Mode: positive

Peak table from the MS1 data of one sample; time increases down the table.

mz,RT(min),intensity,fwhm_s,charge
599.528,17.23,9.6e1,3,-
517.440,17.23,9.1e1,3,-
514.428,17.23,8.3e1,17,-
399.312,17.23,7.9e1,10,-
567.457,17.23,6.7e1,4,-
457.348,17.23,5.7e1,13,-
182.189,17.23,4.8e1,6,-
377.308,17.23,4.7e1,7,-
636.633,17.24,1.3e2,14,-
547.484,17.24,1.2e2,17,-
506.449,17.24,1.1e2,5,-
555.453,17.24,8.0e1,4,-
745.602,17.24,6.9e1,5,-
583.596,17.24,5.0e1,6,-
832.254,17.24,4.7e1,6,-
352.303,17.24,4.6e1,12,-
739.611,17.24,3.9e1,4,-
605.559,17.25,1.2e2,5,-
621.586,17.25,1.2e2,4,-
591.548,17.25,1.2e2,21,-
423.350,17.25,1.2e2,41,-
559.473,17.25,1.2e2,3,-
585.502,17.25,1.1e2,5,-
526.525,17.25,9.1e1,4,-
744.596,17.25,7.8e1,4,-
569.577,17.25,6.1e1,4,-
472.373,17.25,5.5e1,12,-
500.406,17.25,5.5e1,3,-
455.387,17.26,1.2e2,6,-
537.512,17.26,1.1e2,4,-
504.442,17.26,1.0e2,7,-
609.616,17.26,8.8e1,6,-
408.355,17.26,8.6e1,8,-
368.304,17.26,6.5e1,13,-
460.367,17.26,5.4e1,4,-
530.441,17.27,9.7e1,6,-
217.105,17.27,9.0e1,14,-
760.598,17.27,5.2e1,7,-
674.523,17.27,4.9e1,6,-
430.316,17.27,4.4e1,4,-
373.236,17.27,3.9e1,5,-
607.591,17.28,1.1e2,8,-
540.441,17.28,9.2e1,13,-
512.512,17.28,8.2e1,11,-
383.330,17.28,7.3e1,17,-
420.329,17.28,6.5e1,9,-
517.434,17.28,1.3e2,9,-
596.605,17.28,1.3e2,11,-
521.470,17.28,1.2e2,10,-
551.527,17.28,1.2e2,6,-
443.336,17.28,1.2e2,30,-
496.475,17.28,1.1e2,5,-
379.305,17.28,1.0e2,23,-
439.396,17.28,9.1e1,3,-
511.493,17.28,8.0e1,17,-
488.401,17.28,7.9e1,7,-
749.551,17.28,6.7e1,5,-
402.287,17.28,6.5e1,10,-
704.692,17.28,5.8e1,4,-
737.542,17.28,5.5e1,5,-
448.385,17.28,5.5e1,4,-
788.616,17.28,4.8e1,7,-
327.246,17.28,3.7e1,7,-
487.377,17.29,1.3e2,15,-
670.585,17.29,1.2e2,9,-
610.618,17.29,1.1e2,9,-
726.637,17.29,9.5e1,3,-
515.417,17.29,9.3e1,8,-
447.357,17.29,9.3e1,21,-
616.466,17.29,8.7e1,5,-
405.316,17.29,8.6e1,29,-
146.982,17.29,5.8e1,19,-
761.583,17.29,4.9e1,4,-
465.403,17.30,1.2e2,10,-
584.496,17.30,1.1e2,3,-
654.594,17.30,9.8e1,4,-
703.572,17.30,9.7e1,4,-
583.501,17.30,8.5e1,3,-
623.629,17.30,7.2e1,3,-
425.377,17.30,6.3e1,4,-
336.295,17.30,6.1e1,4,-
612.528,17.31,1.2e2,12,-
633.578,17.31,1.2e2,5,-
689.572,17.31,1.0e2,4,-
664.664,17.31,9.7e1,9,-
659.520,17.31,9.2e1,5,-
665.459,17.31,7.4e1,6,-
444.342,17.31,4.6e1,7,-
735.585,17.31,4.6e1,4,-
716.692,17.31,4.4e1,5,-
458.365,17.31,3.9e1,4,-
646.608,17.32,1.3e2,3,-
582.588,17.32,1.3e2,14,-
557.461,17.32,1.3e2,16,-
551.518,17.32,1.1e2,4,-
676.646,17.32,1.0e2,3,-
668.601,17.32,9.5e1,8,-
478.419,17.32,9.4e1,6,-
526.533,17.32,9.0e1,6,-
504.437,17.32,8.7e1,9,-
450.393,17.32,8.6e1,31,-
500.400,17.32,6.3e1,4,-
716.551,17.32,6.1e1,4,-
597.618,17.32,4.6e1,4,-
561.481,17.33,1.2e2,4,-
747.543,17.33,1.1e2,5,-
481.442,17.33,8.6e1,3,-
371.278,17.33,7.8e1,13,-
421.348,17.33,7.8e1,17,-
581.472,17.33,6.0e1,5,-
369.318,17.33,3.8e1,3,-
510.490,17.33,1.4e2,20,-
601.502,17.33,1.3e2,5,-
685.437,17.33,1.0e2,6,1
479.420,17.33,9.8e1,6,-
766.563,17.33,9.7e1,4,-
555.468,17.33,8.5e1,4,-
402.294,17.33,5.8e1,15,-
773.604,17.33,4.3e1,6,-
534.497,17.34,1.2e2,5,-
543.441,17.34,1.2e2,5,-
588.544,17.34,1.2e2,6,-
577.542,17.34,1.1e2,7,-
480.434,17.34,1.1e2,3,-
680.482,17.34,1.0e2,5,-
664.647,17.34,1.0e2,5,-
683.579,17.34,8.7e1,4,-
749.565,17.34,7.0e1,3,-
541.551,17.34,5.3e1,5,-
406.334,17.34,4.3e1,11,-
789.623,17.34,4.0e1,6,-
434.363,17.34,3.9e1,4,-
731.507,17.35,1.0e2,4,-
726.626,17.35,9.5e1,5,-
490.428,17.35,8.1e1,3,-
554.453,17.35,6.8e1,6,-
748.551,17.35,6.4e1,6,-
992.765,17.35,5.0e1,4,-
601.514,17.36,1.3e2,4,-
492.435,17.36,8.9e1,8,-
704.685,17.36,7.2e1,5,-
497.475,17.36,6.5e1,5,-
182.191,17.36,3.8e1,9,-
699.599,17.37,1.3e2,9,-
537.497,17.37,1.1e2,3,-
760.582,17.37,4.8e1,4,-
512.417,17.38,1.4e2,22,-
494.447,17.38,1.3e2,6,-
640.565,17.38,1.1e2,8,-
335.277,17.38,1.1e2,22,-
449.382,17.38,1.0e2,7,-
623.528,17.38,1.0e2,5,-
713.594,17.38,8.0e1,4,-
488.395,17.38,7.9e1,8,-
471.369,17.38,7.3e1,13,-
744.575,17.38,6.8e1,4,-
511.393,17.38,6.3e1,7,-
498.497,17.38,6.0e1,16,-
229.140,17.38,4.7e1,6,-
149.024,17.38,3.7e1,4,-
588.529,17.39,1.4e2,6,-
565.526,17.39,1.3e2,4,-
481.434,17.39,9.9e1,5,-
443.328,17.39,9.7e1,3,-
641.544,17.39,8.9e1,3,-
395.333,17.39,8.5e1,5,-
953.688,17.39,7.5e1,5,-
948.727,17.39,6.8e1,4,1
774.241,17.39,5.7e1,5,-
784.664,17.39,5.2e1,2,-
611.182,17.39,4.1e1,12,-
925.635,17.39,3.9e1,3,-
597.504,17.39,9.0e1,5,-
394.340,17.39,7.7e1,24,-
621.424,17.39,6.2e1,6,-
613.177,17.39,4.4e1,3,-
670.581,17.40,1.3e2,14,-
449.377,17.40,1.0e2,12,-
490.418,17.40,9.7e1,6,-
659.527,17.40,8.9e1,4,-
433.350,17.40,5.5e1,9,-
349.289,17.40,4.3e1,5,-
520.470,17.41,1.4e2,16,-
560.508,17.41,1.3e2,10,-
589.516,17.41,1.2e2,6,-
904.698,17.41,1.2e2,6,1
598.513,17.41,1.1e2,6,-
605.576,17.41,1.0e2,6,-
407.333,17.41,9.9e1,22,-
726.633,17.41,9.4e1,8,-
466.420,17.41,9.2e1,11,-
652.668,17.41,8.4e1,7,-
661.524,17.41,7.6e1,5,-
595.479,17.41,7.2e1,4,-
727.636,17.41,7.1e1,6,-
395.339,17.41,6.9e1,7,-
567.460,17.41,6.0e1,3,-
352.305,17.41,4.7e1,8,-
506.456,17.42,1.2e2,11,-
459.356,17.42,9.0e1,3,-
909.656,17.42,8.3e1,4,1
405.317,17.42,8.1e1,25,-
721.570,17.42,7.2e1,5,-
740.652,17.42,6.9e1,6,-
758.603,17.42,6.0e1,11,-
354.285,17.42,5.5e1,5,-
291.252,17.42,5.3e1,14,-
398.353,17.42,3.8e1,4,-
473.365,17.43,1.2e2,8,-
554.554,17.43,1.1e2,4,-
676.664,17.43,1.0e2,9,-
626.566,17.43,1.0e2,6,-
643.556,17.43,9.9e1,14,-
865.632,17.43,9.7e1,6,-
613.529,17.43,9.5e1,3,-
439.389,17.43,9.2e1,7,-
555.463,17.43,8.7e1,12,-
658.628,17.43,8.1e1,15,-
462.392,17.43,7.9e1,22,-
476.414,17.43,7.4e1,4,-
692.694,17.43,7.1e1,6,-
436.381,17.43,6.7e1,15,-
715.619,17.43,6.6e1,4,-
693.493,17.43,6.5e1,3,-
725.623,17.43,5.3e1,3,-
775.608,17.43,4.2e1,5,-
646.611,17.44,1.3e2,8,-
698.612,17.44,1.2e2,11,-
585.494,17.44,1.2e2,8,-
530.449,17.44,1.1e2,17,-
616.475,17.44,1.0e2,8,-
526.537,17.44,7.8e1,3,-
773.242,17.44,6.8e1,8,1
818.661,17.44,5.5e1,3,-
688.541,17.44,1.1e2,3,-
477.407,17.44,1.1e2,6,-
533.474,17.44,1.1e2,8,-
545.469,17.44,1.1e2,6,-
716.567,17.44,9.7e1,6,-
696.609,17.44,8.6e1,4,1
772.239,17.44,8.3e1,16,-
447.366,17.44,8.0e1,6,-
637.627,17.44,7.6e1,5,-
830.658,17.44,7.0e1,7,-
702.689,17.44,5.1e1,9,-
556.571,17.44,4.2e1,9,-
612.184,17.44,4.2e1,6,-
875.685,17.44,4.0e1,4,-
591.542,17.45,1.3e2,4,-
517.437,17.45,1.2e2,4,-
821.604,17.45,1.1e2,5,-
423.341,17.45,7.9e1,6,-
352.349,17.45,7.6e1,2,-
904.686,17.45,6.7e1,4,1
837.570,17.45,5.2e1,4,-
354.288,17.45,5.0e1,3,-
426.395,17.45,4.5e1,12,-
610.621,17.46,1.1e2,11,-
577.540,17.46,1.1e2,6,-
645.578,17.46,9.4e1,4,-
763.529,17.46,9.0e1,7,-
539.439,17.46,6.6e1,5,-
597.616,17.46,4.9e1,4,-
349.296,17.46,3.8e1,5,-
487.387,17.47,1.2e2,11,-
612.520,17.47,1.1e2,7,-
547.488,17.47,1.0e2,6,-
712.618,17.47,1.0e2,21,-
778.579,17.47,7.8e1,4,-
397.344,17.47,6.6e1,3,-
448.385,17.47,6.6e1,9,-
758.583,17.47,6.3e1,4,-
703.558,17.48,1.3e2,14,-
777.565,17.48,1.2e2,3,-
461.375,17.48,1.1e2,14,-
527.435,17.48,1.1e2,3,-
625.530,17.48,9.3e1,9,-
533.367,17.48,7.3e1,6,-
425.377,17.48,7.2e1,6,-
690.671,17.48,7.0e1,4,-
773.242,17.48,5.6e1,6,-
760.569,17.48,5.1e1,4,-
441.364,17.49,1.4e2,10,-
522.496,17.49,1.3e2,4,-
660.633,17.49,1.1e2,16,-
559.482,17.49,1.1e2,15,-
424.368,17.49,1.1e2,7,-
626.539,17.49,9.6e1,4,-
721.595,17.49,8.6e1,4,-
476.407,17.49,8.4e1,8,-
488.397,17.49,7.2e1,4,-
422.367,17.49,6.9e1,11,-
740.635,17.49,6.9e1,4,-
774.238,17.49,5.5e1,6,-
498.497,17.49,5.3e1,2,-
434.366,17.49,4.7e1,5,-
467.420,17.50,1.1e2,28,-
589.538,17.50,1.0e2,6,-
613.508,17.50,9.6e1,5,-
668.604,17.50,8.5e1,3,-
690.684,17.50,8.4e1,11,-
793.561,17.50,8.2e1,3,-
792.574,17.50,8.2e1,3,-
446.327,17.50,7.1e1,4,-
688.670,17.50,6.6e1,3,-
433.343,17.50,5.9e1,3,-
702.216,17.50,5.7e1,5,-
787.639,17.50,4.7e1,6,-
762.222,17.50,4.6e1,3,-
557.466,17.50,1.2e2,4,-
662.649,17.50,1.2e2,10,-
689.541,17.50,1.1e2,8,-
473.370,17.50,1.1e2,9,-
688.540,17.50,1.0e2,3,-
742.602,17.50,9.0e1,5,-
540.441,17.50,7.6e1,10,-
687.552,17.50,7.4e1,4,-
395.335,17.50,7.4e1,6,-
450.398,17.50,7.0e1,4,-
500.404,17.50,6.4e1,6,-
383.333,17.50,4.6e1,6,-
800.653,17.50,4.4e1,3,-
789.626,17.50,4.3e1,5,-
568.578,17.51,1.0e2,4,-
559.488,17.51,9.8e1,5,-
380.330,17.51,9.4e1,11,-
664.666,17.51,8.6e1,5,-
539.426,17.51,5.9e1,5,-
739.631,17.51,4.1e1,5,-
577.535,17.52,1.2e2,10,-
527.427,17.52,1.1e2,6,-
676.651,17.52,1.1e2,12,-
489.410,17.52,1.1e2,7,-
513.426,17.52,1.0e2,6,-
555.460,17.52,9.4e1,3,-
568.478,17.52,8.6e1,4,-
504.434,17.52,8.4e1,5,-
717.574,17.52,7.3e1,4,-
195.121,17.52,4.4e1,9,-
523.482,17.53,1.3e2,8,-
506.455,17.53,1.2e2,8,-
616.473,17.53,1.2e2,3,-
642.573,17.53,1.1e2,4,-
712.605,17.53,9.4e1,4,-
674.645,17.53,8.2e1,4,-
411.351,17.53,8.0e1,5,-
516.436,17.53,7.9e1,2,-
705.529,17.53,7.7e1,5,-
367.320,17.53,4.8e1,6,-
354.282,17.53,4.8e1,4,-
706.501,17.53,4.7e1,3,-
558.483,17.54,1.1e2,13,-
461.380,17.54,1.1e2,3,-
567.562,17.54,8.7e1,10,-
437.379,17.54,8.3e1,6,-
483.453,17.54,7.8e1,3,-
744.596,17.54,7.7e1,11,-
470.457,17.54,5.1e1,4,-
648.633,17.55,1.3e2,9,-
685.579,17.55,1.3e2,4,-
629.536,17.55,1.2e2,15,-
616.572,17.55,1.2e2,8,-
587.506,17.55,1.2e2,4,-
518.452,17.55,9.6e1,4,-
490.430,17.55,7.6e1,6,-
417.311,17.55,7.6e1,9,-
560.504,17.56,1.3e2,17,-
654.564,17.56,1.2e2,4,-
577.524,17.56,1.2e2,4,-
610.527,17.56,1.2e2,8,-
478.430,17.56,9.8e1,11,-
671.566,17.56,7.7e1,6,-
433.350,17.56,6.1e1,3,-
860.671,17.56,4.6e1,5,-
327.250,17.56,4.2e1,4,-
665.680,17.56,3.7e1,4,-
588.538,17.56,1.3e2,7,-
335.274,17.56,1.1e2,5,-
652.651,17.56,9.7e1,4,-
706.684,17.56,8.3e1,4,-
645.498,17.56,8.2e1,4,-
659.538,17.56,7.3e1,4,-
486.382,17.56,5.3e1,6,-
786.635,17.56,5.0e1,4,-
182.192,17.56,4.2e1,4,-
403.295,17.56,3.8e1,8,-
535.482,17.57,1.3e2,15,-
607.570,17.57,1.3e2,4,-
547.482,17.57,1.1e2,6,-
663.635,17.57,8.3e1,8,-
746.582,17.57,8.1e1,5,-
646.615,17.58,1.3e2,8,-
658.513,17.58,1.2e2,6,-
495.454,17.58,1.2e2,10,-
575.524,17.58,1.0e2,5,-
619.590,17.58,8.5e1,4,-
630.482,17.58,5.9e1,7,-
998.279,17.58,4.4e1,5,-
537.501,17.59,1.1e2,3,-
751.534,17.59,6.2e1,4,-
